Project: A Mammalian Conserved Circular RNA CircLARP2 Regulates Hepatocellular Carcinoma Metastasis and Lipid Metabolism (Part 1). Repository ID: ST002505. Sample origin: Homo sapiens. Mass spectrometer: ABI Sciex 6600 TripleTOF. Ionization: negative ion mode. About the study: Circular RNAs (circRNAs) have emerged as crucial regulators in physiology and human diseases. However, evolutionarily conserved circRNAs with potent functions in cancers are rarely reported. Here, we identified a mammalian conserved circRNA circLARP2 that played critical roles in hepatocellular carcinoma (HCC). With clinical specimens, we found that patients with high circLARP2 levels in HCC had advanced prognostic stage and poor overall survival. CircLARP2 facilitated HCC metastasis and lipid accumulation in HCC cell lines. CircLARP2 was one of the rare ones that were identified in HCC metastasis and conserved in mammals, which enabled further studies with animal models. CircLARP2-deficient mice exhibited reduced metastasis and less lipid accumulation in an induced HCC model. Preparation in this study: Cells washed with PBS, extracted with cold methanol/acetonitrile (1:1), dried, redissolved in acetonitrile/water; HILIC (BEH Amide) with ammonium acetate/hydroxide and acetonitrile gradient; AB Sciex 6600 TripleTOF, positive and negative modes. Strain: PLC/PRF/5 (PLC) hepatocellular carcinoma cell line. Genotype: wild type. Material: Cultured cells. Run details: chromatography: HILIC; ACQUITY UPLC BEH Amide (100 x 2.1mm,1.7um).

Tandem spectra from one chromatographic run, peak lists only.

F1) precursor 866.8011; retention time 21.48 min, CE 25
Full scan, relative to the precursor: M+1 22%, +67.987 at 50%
strong, > 30 %: 112.9845 238.9317 248.9617 390.8951 458.8823
medium, 10–30 %: 102.9555 180.9734 322.9073 526.8676 651.9961 839.1840

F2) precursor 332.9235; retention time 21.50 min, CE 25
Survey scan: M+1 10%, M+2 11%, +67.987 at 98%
strong, > 30 %: 112.9849
weak, ≤ 10 %: 180.9732 248.9018 265.1501 307.0237

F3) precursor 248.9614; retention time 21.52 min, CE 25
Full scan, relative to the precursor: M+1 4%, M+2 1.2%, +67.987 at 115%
strong, > 30 %: 112.9849
medium, 10–30 %: 180.9118

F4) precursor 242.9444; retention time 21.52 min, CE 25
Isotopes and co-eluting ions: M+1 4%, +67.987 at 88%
strong, > 30 %: 174.9560
medium, 10–30 %: 146.9609

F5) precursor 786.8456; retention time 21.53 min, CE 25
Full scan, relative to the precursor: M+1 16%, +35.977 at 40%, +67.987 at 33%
strong, > 30 %: 112.9851 174.9561 242.9439 310.9344 378.9173
medium, 10–30 %: 378.8711 514.8370
weak, ≤ 10 %: 180.9740 242.9682 420.6754 696.0981

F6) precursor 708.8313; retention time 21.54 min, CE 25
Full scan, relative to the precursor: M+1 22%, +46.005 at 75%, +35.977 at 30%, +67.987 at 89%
strong, > 30 %: 112.9847 174.9559 216.9435 232.9156 242.9456 284.9327 300.9067 352.9207 368.8961 436.8882
medium, 10–30 %: 129.9760 164.9271 368.8358 504.8820 706.9232

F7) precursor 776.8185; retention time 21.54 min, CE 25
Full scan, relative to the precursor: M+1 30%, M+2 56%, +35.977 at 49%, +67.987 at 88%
strong, > 30 %: 112.9851 174.9565 242.9433 284.9332 300.9070 352.9244 368.8965
medium, 10–30 %: 197.9049 212.2473 232.9147 420.9087 471.2038

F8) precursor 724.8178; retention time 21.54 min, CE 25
strong, > 30 %: 112.9850 180.9731 248.9614 316.9476 384.8781
medium, 10–30 %: 102.9562 129.9763 242.9441 248.9023 316.8907 384.9339 452.8647
weak, ≤ 10 %: 174.9569 223.1988 284.9332 300.9140 368.8997

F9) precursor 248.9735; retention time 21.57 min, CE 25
strong, > 30 %: 112.9849 248.9740
medium, 10–30 %: 180.9119
weak, ≤ 10 %: 180.9725

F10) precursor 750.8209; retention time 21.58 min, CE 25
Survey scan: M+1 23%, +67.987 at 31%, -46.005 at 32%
strong, > 30 %: 102.9562 112.9848 274.9050 342.8936 410.8819 478.8683
medium, 10–30 %: 174.9565 359.7209 394.9048 462.8978

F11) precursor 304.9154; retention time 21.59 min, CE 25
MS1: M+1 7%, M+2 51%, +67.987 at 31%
strong, > 30 %: 174.9559
medium, 10–30 %: 146.9608
weak, ≤ 10 %: 304.9160

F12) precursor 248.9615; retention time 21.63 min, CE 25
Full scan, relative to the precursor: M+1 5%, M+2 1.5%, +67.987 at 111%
strong, > 30 %: 112.9849 180.9120
weak, ≤ 10 %: 180.9729 198.9227

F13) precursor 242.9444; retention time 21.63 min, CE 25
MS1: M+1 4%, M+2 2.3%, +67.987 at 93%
strong, > 30 %: 174.9559
medium, 10–30 %: 146.9608

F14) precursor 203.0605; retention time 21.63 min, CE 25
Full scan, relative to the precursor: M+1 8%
strong, > 30 %: 161.0130
medium, 10–30 %: 203.0603
weak, ≤ 10 %: 114.9379 115.9201 118.9655 146.9611 156.9992 158.9974 160.8925 201.0449

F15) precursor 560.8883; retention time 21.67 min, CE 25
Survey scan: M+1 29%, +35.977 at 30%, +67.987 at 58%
strong, > 30 %: 174.9563 288.9376
medium, 10–30 %: 158.9785 213.7594 301.9007
weak, ≤ 10 %: 102.9557 112.9855 223.8663 250.9181 424.8551

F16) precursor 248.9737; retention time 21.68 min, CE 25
strong, > 30 %: 112.9849 180.9119 248.9740
weak, ≤ 10 %: 180.9716 198.9230

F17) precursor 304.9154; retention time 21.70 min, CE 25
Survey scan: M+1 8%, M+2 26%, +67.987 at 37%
strong, > 30 %: 174.9560
medium, 10–30 %: 146.9608
weak, ≤ 10 %: 304.9159

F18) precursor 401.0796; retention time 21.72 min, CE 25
strong, > 30 %: 112.9849 248.9008 331.1108 357.0897
medium, 10–30 %: 180.9734 264.9392 313.0997 333.0049
weak, ≤ 10 %: 129.9748 174.9558 180.9126 196.8851 264.8760 287.1187 301.9509

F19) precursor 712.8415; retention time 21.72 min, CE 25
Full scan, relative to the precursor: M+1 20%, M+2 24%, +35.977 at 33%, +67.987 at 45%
strong, > 30 %: 112.9850 304.9157
medium, 10–30 %: 174.9562 372.9063 440.8321 440.8962
weak, ≤ 10 %: 94.8665 102.9562 142.9718 216.9680 508.8200 660.4528

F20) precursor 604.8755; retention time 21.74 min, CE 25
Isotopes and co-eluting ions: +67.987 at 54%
strong, > 30 %: 112.9850 216.0875 248.9616 316.8889 384.8788 400.8496
medium, 10–30 %: 180.9730 248.9017 264.8750 332.8653 408.8448 524.0891

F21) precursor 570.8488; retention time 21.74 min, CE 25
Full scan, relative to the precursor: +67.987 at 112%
strong, > 30 %: 174.9560 304.9148 434.8741
medium, 10–30 %: 301.9460 366.9005
weak, ≤ 10 %: 77.0464 112.9853

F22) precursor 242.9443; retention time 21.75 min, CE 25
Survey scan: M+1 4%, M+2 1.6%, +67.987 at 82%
strong, > 30 %: 174.9559
medium, 10–30 %: 146.9608

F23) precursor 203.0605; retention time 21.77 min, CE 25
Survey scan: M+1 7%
strong, > 30 %: 161.0129
medium, 10–30 %: 203.0603
weak, ≤ 10 %: 114.9383 118.9657 146.9612 156.9991 158.9976 201.0449

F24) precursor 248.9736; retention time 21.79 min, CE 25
strong, > 30 %: 112.9849 180.9119 248.9741
weak, ≤ 10 %: 180.9707 198.9230

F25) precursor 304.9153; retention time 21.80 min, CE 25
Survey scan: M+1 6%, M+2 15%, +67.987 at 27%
strong, > 30 %: 174.9559
medium, 10–30 %: 146.9608
weak, ≤ 10 %: 304.9150

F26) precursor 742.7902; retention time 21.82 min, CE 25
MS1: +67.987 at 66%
strong, > 30 %: 102.9561 112.9850 213.8648 278.9132 346.9662 364.3568 457.7523
medium, 10–30 %: 102.0630 225.8919

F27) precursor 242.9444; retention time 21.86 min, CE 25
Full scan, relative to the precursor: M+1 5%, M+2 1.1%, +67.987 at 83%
strong, > 30 %: 174.9559
medium, 10–30 %: 146.9608

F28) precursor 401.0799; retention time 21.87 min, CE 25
strong, > 30 %: 112.9849 248.8996 264.9375 313.1007 331.1105 357.0888
medium, 10–30 %: 174.9557 180.9128 180.9730 190.0605 214.1861 214.2072 221.7962 264.8766 316.8877 333.0048
weak, ≤ 10 %: 133.8672 243.2176

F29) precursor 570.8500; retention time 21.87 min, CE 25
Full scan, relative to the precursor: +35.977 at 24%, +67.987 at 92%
strong, > 30 %: 174.9557 304.9160 434.8736
medium, 10–30 %: 112.9849 366.8974
weak, ≤ 10 %: 109.8818 217.9203 470.4960 517.7854

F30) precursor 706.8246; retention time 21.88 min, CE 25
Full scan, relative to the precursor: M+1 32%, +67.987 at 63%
strong, > 30 %: 112.9851 214.2229 304.9168 434.8754
medium, 10–30 %: 151.1133 174.9564 217.9583 290.7518 414.0604 422.8457

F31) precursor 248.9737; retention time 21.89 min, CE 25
strong, > 30 %: 112.9849 180.9118 248.9740
weak, ≤ 10 %: 152.9170 180.9718 198.9228 220.9045

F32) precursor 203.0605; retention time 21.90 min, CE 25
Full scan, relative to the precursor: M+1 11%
strong, > 30 %: 161.0130
medium, 10–30 %: 203.0605
weak, ≤ 10 %: 114.9382 118.9656 146.9611 156.9989 158.9976 175.0649 201.0450

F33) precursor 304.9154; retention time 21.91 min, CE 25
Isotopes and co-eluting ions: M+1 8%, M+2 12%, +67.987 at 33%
strong, > 30 %: 174.9559
medium, 10–30 %: 146.9608
weak, ≤ 10 %: 304.9147

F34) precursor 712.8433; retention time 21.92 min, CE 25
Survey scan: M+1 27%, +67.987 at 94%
strong, > 30 %: 304.9148
medium, 10–30 %: 102.9564 112.9853 174.9560 372.9073 440.8340 440.8964 508.8223
weak, ≤ 10 %: 96.9196 232.8445 263.8399 383.9948

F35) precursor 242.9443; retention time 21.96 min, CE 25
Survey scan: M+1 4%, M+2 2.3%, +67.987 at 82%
strong, > 30 %: 174.9559
medium, 10–30 %: 146.9608

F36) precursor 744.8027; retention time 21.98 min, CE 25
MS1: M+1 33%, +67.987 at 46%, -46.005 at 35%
strong, > 30 %: 112.9850 133.9873 174.9554 404.8637 472.8554
medium, 10–30 %: 76.0194 147.8728 229.2450

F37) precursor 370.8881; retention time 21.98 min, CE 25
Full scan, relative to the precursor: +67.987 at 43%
strong, > 30 %: 166.9240 174.9558 234.9169
medium, 10–30 %: 165.1966 189.1183 302.8436

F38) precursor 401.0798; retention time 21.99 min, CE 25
strong, > 30 %: 112.9849 213.9714 248.9002 264.8737 264.9386 313.0998 331.1105 333.0026 357.0893
medium, 10–30 %: 83.0887 180.9109 307.0248 350.8796

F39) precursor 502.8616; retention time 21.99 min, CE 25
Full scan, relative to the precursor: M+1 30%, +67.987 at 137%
strong, > 30 %: 174.9559 304.9150
medium, 10–30 %: 434.8735
weak, ≤ 10 %: 163.9100 434.9603

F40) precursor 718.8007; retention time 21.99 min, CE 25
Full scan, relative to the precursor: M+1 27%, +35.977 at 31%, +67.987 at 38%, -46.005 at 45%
strong, > 30 %: 112.9849 174.9557 242.9440 378.8587 446.8490
medium, 10–30 %: 169.0265 217.0946 304.9171 310.8722 310.9320 378.9126 515.6917 530.6451 618.5689 625.4150

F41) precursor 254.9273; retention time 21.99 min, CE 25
strong, > 30 %: 186.9287

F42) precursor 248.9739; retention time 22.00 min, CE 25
strong, > 30 %: 112.9849 180.9117 248.9740
weak, ≤ 10 %: 152.9176 180.9706 198.9221 220.9050

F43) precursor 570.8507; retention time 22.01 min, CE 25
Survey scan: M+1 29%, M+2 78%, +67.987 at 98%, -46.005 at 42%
strong, > 30 %: 174.9555 304.9146 434.8738
medium, 10–30 %: 366.8981
weak, ≤ 10 %: 118.9073 142.8563 209.8235 278.9143 310.8717 321.8248

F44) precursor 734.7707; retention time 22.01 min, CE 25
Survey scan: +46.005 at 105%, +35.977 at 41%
strong, > 30 %: 112.9850 174.9556 242.9439 326.9217 394.9030
medium, 10–30 %: 232.7762 389.9091

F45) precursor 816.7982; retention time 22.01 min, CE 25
strong, > 30 %: 88.9827 112.9854 278.9156 408.8755 476.8622 523.4366 686.7090

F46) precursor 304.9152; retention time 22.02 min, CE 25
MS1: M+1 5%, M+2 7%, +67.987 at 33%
strong, > 30 %: 174.9559
medium, 10–30 %: 146.9607
weak, ≤ 10 %: 304.9154

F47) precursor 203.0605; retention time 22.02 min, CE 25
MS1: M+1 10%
strong, > 30 %: 161.0130
medium, 10–30 %: 203.0606
weak, ≤ 10 %: 114.9381 118.9657 146.9611 156.9992 158.9968 201.0448

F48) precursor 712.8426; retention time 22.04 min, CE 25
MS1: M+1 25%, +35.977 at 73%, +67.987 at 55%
strong, > 30 %: 304.9155
medium, 10–30 %: 112.9848 174.9559 213.9817 372.9055 440.8298 508.8183
weak, ≤ 10 %: 102.9559 228.0395 242.9444 301.9415 474.3154 508.8973 608.9507 657.6666

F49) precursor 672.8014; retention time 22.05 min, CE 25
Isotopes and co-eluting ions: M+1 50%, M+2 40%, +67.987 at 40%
strong, > 30 %: 102.9559 112.9851 174.9567 216.9888 400.8495 468.8450 590.2129
medium, 10–30 %: 75.0889 75.9089 213.2027 296.1038 316.8915 391.2329

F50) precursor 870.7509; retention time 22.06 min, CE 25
strong, > 30 %: 112.9850 142.9312 154.8380 187.1129 248.7628 401.2745

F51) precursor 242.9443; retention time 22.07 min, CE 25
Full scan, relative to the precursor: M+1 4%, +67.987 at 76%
strong, > 30 %: 174.9559
medium, 10–30 %: 146.9608
